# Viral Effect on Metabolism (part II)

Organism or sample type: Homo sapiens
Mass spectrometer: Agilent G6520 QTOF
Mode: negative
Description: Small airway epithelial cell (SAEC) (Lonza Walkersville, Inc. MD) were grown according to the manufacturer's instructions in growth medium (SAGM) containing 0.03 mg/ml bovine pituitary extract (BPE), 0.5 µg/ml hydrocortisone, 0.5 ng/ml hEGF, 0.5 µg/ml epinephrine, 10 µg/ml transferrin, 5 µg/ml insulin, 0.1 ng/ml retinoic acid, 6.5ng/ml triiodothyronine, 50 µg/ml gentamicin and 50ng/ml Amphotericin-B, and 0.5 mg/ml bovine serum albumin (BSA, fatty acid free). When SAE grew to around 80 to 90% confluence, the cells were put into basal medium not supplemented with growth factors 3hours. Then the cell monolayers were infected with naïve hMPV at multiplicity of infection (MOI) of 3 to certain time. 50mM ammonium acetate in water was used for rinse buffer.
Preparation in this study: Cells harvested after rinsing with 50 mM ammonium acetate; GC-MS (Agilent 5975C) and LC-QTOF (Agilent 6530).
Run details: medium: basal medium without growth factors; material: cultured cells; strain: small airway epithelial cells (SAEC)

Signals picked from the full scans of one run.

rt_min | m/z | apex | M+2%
9.72 | 732.999 | 4.6e3 | -
9.72 | 94.925 | 4.0e3 | -
9.74 | 187.042 | 1.0e4 | -
9.74 | 933.125 | 7.3e3 | 47
9.74 | 116.972 | 4.8e3 | -
9.75 | 873.169 | 1.3e4 | 86
9.75 | 556.131 | 1.1e4 | -
9.75 | 991.084 | 5.0e3 | 64
9.77 | 1193.207 | 3.5e3 | 59
9.79 | 815.210 | 2.8e4 | 51
9.79 | 1133.250 | 5.2e3 | 89
9.80 | 1075.292 | 9.0e3 | 61
9.80 | 649.300 | 5.8e3 | -
9.82 | 377.050 | 5.9e3 | -
9.84 | 317.031 | 1.8e4 | 36
9.84 | 374.989 | 5.7e3 | -
9.84 | 171.027 | 4.7e3 | -
9.84 | 376.986 | 3.9e3 | -
9.84 | 635.069 | 3.5e3 | -
9.87 | 577.110 | 8.8e3 | -
9.87 | 349.104 | 8.1e3 | 9
9.89 | 371.085 | 3.4e3 | -
9.90 | 837.192 | 5.0e3 | -
9.92 | 661.096 | 4.6e3 | -
10.02 | 285.100 | 6.7e3 | -
10.07 | 433.184 | 5.9e3 | -
10.07 | 389.117 | 3.4e3 | -
10.10 | 136.007 | 5.7e3 | -
10.15 | 240.092 | 1.7e4 | -
10.17 | 342.079 | 5.2e3 | -
10.17 | 335.067 | 3.4e3 | -
10.19 | 1018.335 | 1.7e4 | -
10.19 | 601.155 | 1.1e4 | -
10.19 | 321.092 | 9.9e3 | -
10.19 | 513.144 | 7.3e3 | -
10.20 | 579.172 | 1.9e4 | 16
10.20 | 483.099 | 9.2e3 | -
10.20 | 773.224 | 3.4e3 | -
10.22 | 237.230 | 1.9e5 | -
10.22 | 661.174 | 6.5e3 | -
10.22 | 995.351 | 6.1e3 | 32
10.24 | 497.171 | 4.7e5 | 11
10.24 | 475.189 | 1.7e5 | 12
10.24 | 1017.333 | 4.2e4 | -
10.24 | 260.076 | 1.5e4 | -
10.24 | 1019.333 | 1.2e4 | 15
10.24 | 1039.315 | 1.1e4 | -
10.24 | 839.247 | 3.8e3 | -
10.25 | 237.091 | 3.2e6 | 5
10.25 | 319.094 | 1.6e5 | -
10.25 | 757.252 | 7.9e4 | 20
10.25 | 401.096 | 3.4e4 | 9
10.25 | 779.233 | 2.3e4 | -
10.25 | 1123.297 | 6.6e3 | -
10.27 | 519.153 | 5.7e4 | 13
10.27 | 683.156 | 4.7e3 | -
10.29 | 685.139 | 6.4e3 | -
10.29 | 1145.278 | 4.2e3 | -
10.30 | 261.070 | 9.3e3 | -
10.30 | 235.076 | 8.3e3 | -
10.30 | 1040.316 | 4.9e3 | -
10.30 | 478.187 | 4.4e3 | -
10.32 | 423.078 | 1.2e4 | -
10.32 | 193.056 | 5.9e3 | -
10.34 | 863.217 | 1.2e4 | -
10.34 | 781.232 | 5.1e3 | -
10.35 | 388.115 | 1.8e4 | -
10.35 | 257.054 | 1.1e4 | -
10.35 | 885.198 | 7.6e3 | 27
10.35 | 648.193 | 4.3e3 | -
10.35 | 337.052 | 3.9e3 | -
10.37 | 259.073 | 1.5e5 | -
10.37 | 603.137 | 1.1e4 | -
10.37 | 425.061 | 5.0e3 | -
10.39 | 341.076 | 3.9e4 | -
10.39 | 541.136 | 1.6e4 | -
10.39 | 381.067 | 8.4e3 | -
10.39 | 505.080 | 4.7e3 | -
10.40 | 449.161 | 2.3e4 | 14
10.40 | 907.180 | 5.0e3 | -
10.40 | 670.177 | 3.6e3 | -
10.40 | 707.118 | 3.3e3 | -
10.42 | 625.117 | 1.4e4 | 15
10.42 | 275.048 | 3.2e3 | -
10.44 | 507.062 | 6.7e3 | -
10.44 | 410.097 | 4.6e3 | -
10.45 | 299.065 | 2.1e4 | -
10.45 | 647.099 | 9.5e3 | 17
10.45 | 411.056 | 3.4e3 | -
10.47 | 731.082 | 4.0e3 | -
10.47 | 589.064 | 3.5e3 | -
10.49 | 365.036 | 2.4e4 | -
10.49 | 447.039 | 7.3e3 | -
10.49 | 753.064 | 4.5e3 | -
10.49 | 529.041 | 3.7e3 | -
10.49 | 432.080 | 3.7e3 | -
10.50 | 405.028 | 1.2e4 | -
10.52 | 471.000 | 1.0e4 | -
10.52 | 689.398 | 3.4e3 | -
10.54 | 305.023 | 6.7e3 | -
10.54 | 510.992 | 6.0e3 | -
10.54 | 547.211 | 3.2e3 | -
10.55 | 223.020 | 6.6e3 | -
10.55 | 487.028 | 3.5e3 | -
10.57 | 128.035 | 1.3e5 | -
10.57 | 576.965 | 4.9e3 | -
10.59 | 210.038 | 5.8e3 | -
10.60 | 150.017 | 1.1e4 | -
10.60 | 255.981 | 4.1e3 | -
10.60 | 232.020 | 3.9e3 | -
10.62 | 328.983 | 1.2e4 | -
10.62 | 434.946 | 3.9e3 | -
10.64 | 141.017 | 1.2e5 | -
10.64 | 340.106 | 8.2e3 | -
10.65 | 286.973 | 8.2e3 | -
10.65 | 345.012 | 5.9e3 | -
10.65 | 410.986 | 5.5e3 | -
10.65 | 368.975 | 5.3e3 | -
10.65 | 387.024 | 3.5e3 | -
10.67 | 376.906 | 3.8e3 | -
10.67 | 263.012 | 3.5e3 | -
10.72 | 246.981 | 1.9e4 | -
10.72 | 181.008 | 9.7e3 | -
10.72 | 142.020 | 6.8e3 | -
10.75 | 270.942 | 9.3e3 | -
10.75 | 204.970 | 9.2e3 | -
10.77 | 164.978 | 3.8e3 | -
10.79 | 352.943 | 7.1e3 | -
10.80 | 59.014 | 3.1e4 | -
10.80 | 116.964 | 5.5e3 | -
10.80 | 506.831 | 4.0e3 | -
10.80 | 392.935 | 3.5e3 | -
10.80 | 612.795 | 3.4e3 | -
10.82 | 310.932 | 5.0e3 | -
10.84 | 188.939 | 3.3e4 | -
10.84 | 294.903 | 1.8e4 | -
10.84 | 400.867 | 1.2e4 | -
10.84 | 334.895 | 9.1e3 | -
10.84 | 440.860 | 4.2e3 | -
10.85 | 176.983 | 1.5e4 | -
10.87 | 228.931 | 1.1e4 | -
10.90 | 122.967 | 8.2e3 | -
10.92 | 198.965 | 5.4e3 | -
11.00 | 357.026 | 7.2e3 | -
11.00 | 267.093 | 5.4e3 | -
11.00 | 462.990 | 4.7e3 | -
11.02 | 263.068 | 3.7e3 | -
11.04 | 227.101 | 1.7e4 | -
11.04 | 185.091 | 9.1e3 | -
11.04 | 397.018 | 4.2e3 | -
11.05 | 145.098 | 8.7e4 | -
11.05 | 291.057 | 6.4e3 | -
11.05 | 313.185 | 5.2e3 | -
11.05 | 251.062 | 5.0e3 | -
11.05 | 502.982 | 3.6e3 | -
11.05 | 203.056 | 3.3e3 | -
11.07 | 333.066 | 4.4e3 | -
11.10 | 167.080 | 8.1e3 | -
11.34 | 291.057 | 4.3e3 | -
11.42 | 285.046 | 3.4e3 | -
11.52 | 357.170 | 5.4e3 | -
11.54 | 249.036 | 3.9e3 | -
11.77 | 135.030 | 5.5e3 | -
12.12 | 156.990 | 6.2e3 | -
12.24 | 172.957 | 1.2e4 | -
12.30 | 195.051 | 4.3e3 | -
12.32 | 247.044 | 9.8e3 | -
12.34 | 249.033 | 4.8e3 | -
12.40 | 487.282 | 4.5e3 | -
12.42 | 273.034 | 3.5e3 | -
12.47 | 244.905 | 4.2e3 | -
12.52 | 220.887 | 8.3e3 | -
12.52 | 326.850 | 3.3e3 | -
12.54 | 310.877 | 3.6e3 | -
12.54 | 260.880 | 3.3e3 | -
12.55 | 204.913 | 1.5e4 | -
12.62 | 122.967 | 8.1e3 | -
12.64 | 459.310 | 3.8e3 | -
12.67 | 333.059 | 4.3e3 | -
12.80 | 249.028 | 3.9e3 | -
12.82 | 416.268 | 5.3e3 | -
12.82 | 249.025 | 4.5e3 | -
12.87 | 138.941 | 1.0e4 | -
12.87 | 253.020 | 3.6e3 | -
12.99 | 154.012 | 1.3e4 | -
12.99 | 169.986 | 5.4e3 | -
13.02 | 132.030 | 3.8e4 | 1
13.04 | 289.965 | 4.4e3 | -
13.05 | 301.065 | 6.9e3 | -
13.09 | 390.991 | 6.3e3 | -
13.10 | 168.028 | 6.0e4 | -
13.10 | 353.035 | 2.0e4 | 10
13.10 | 337.062 | 1.8e4 | -
13.10 | 375.018 | 1.2e4 | 13
13.10 | 223.994 | 7.0e3 | 15
13.10 | 369.009 | 4.9e3 | 21
13.12 | 146.046 | 4.9e5 | 1
13.12 | 315.080 | 5.2e4 | -
13.12 | 128.035 | 5.2e4 | 1
13.12 | 331.054 | 2.6e4 | 11
